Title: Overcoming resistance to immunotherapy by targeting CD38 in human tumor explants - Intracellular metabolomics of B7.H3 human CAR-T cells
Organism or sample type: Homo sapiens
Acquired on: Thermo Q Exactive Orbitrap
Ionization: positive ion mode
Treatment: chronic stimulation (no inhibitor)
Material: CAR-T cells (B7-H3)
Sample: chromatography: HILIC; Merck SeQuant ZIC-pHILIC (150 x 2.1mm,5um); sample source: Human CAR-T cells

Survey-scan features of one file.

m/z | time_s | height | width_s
848.720 | 1064 | 1.1e6 | 34
532.834 | 1064 | 8.3e5 | 19
946.794 | 1064 | 7.5e5 | 36
976.666 | 1064 | 6.5e5 | 33
907.277 | 1064 | 6.4e5 | 21
528.857 | 1064 | 6.0e5 | 17
70.753 | 1064 | 4.2e5 | 41
421.871 | 1064 | 4.1e5 | 26
165.083 | 1064 | 3.9e5 | 11
91.420 | 1064 | 3.9e5 | 41
88.978 | 1064 | 2.7e5 | 16
910.724 | 1065 | 1.5e6 | 35
340.861 | 1065 | 1.2e6 | 44
877.748 | 1065 | 9.7e5 | 19
761.796 | 1065 | 8.6e5 | 39
638.797 | 1065 | 8.3e5 | 34
889.746 | 1065 | 7.9e5 | 19
773.757 | 1065 | 7.4e5 | 16
823.295 | 1065 | 7.3e5 | 38
442.902 | 1065 | 6.8e5 | 33
359.896 | 1065 | 6.6e5 | 46
274.789 | 1065 | 5.0e5 | 27
398.841 | 1065 | 4.8e5 | 32
843.303 | 1065 | 4.1e5 | 10
100.752 | 1065 | 3.8e5 | 11
128.915 | 1066 | 2.0e6 | 6
128.970 | 1066 | 1.1e6 | 8
708.314 | 1066 | 9.1e5 | 8
895.786 | 1067 | 2.0e6 | 31
770.313 | 1067 | 8.1e5 | 38
634.850 | 1067 | 6.9e5 | 41
168.938 | 1067 | 6.5e5 | 19
969.779 | 1067 | 5.4e5 | 11
234.821 | 1067 | 5.2e5 | 44
766.743 | 1067 | 4.5e5 | 15
275.035 | 1067 | 3.5e5 | 8
644.339 | 1067 | 3.4e5 | 15
298.922 | 1068 | 2.4e5 | 11
85.220 | 1068 | 2.3e5 | 22
128.993 | 1069 | 2.0e6 | 18
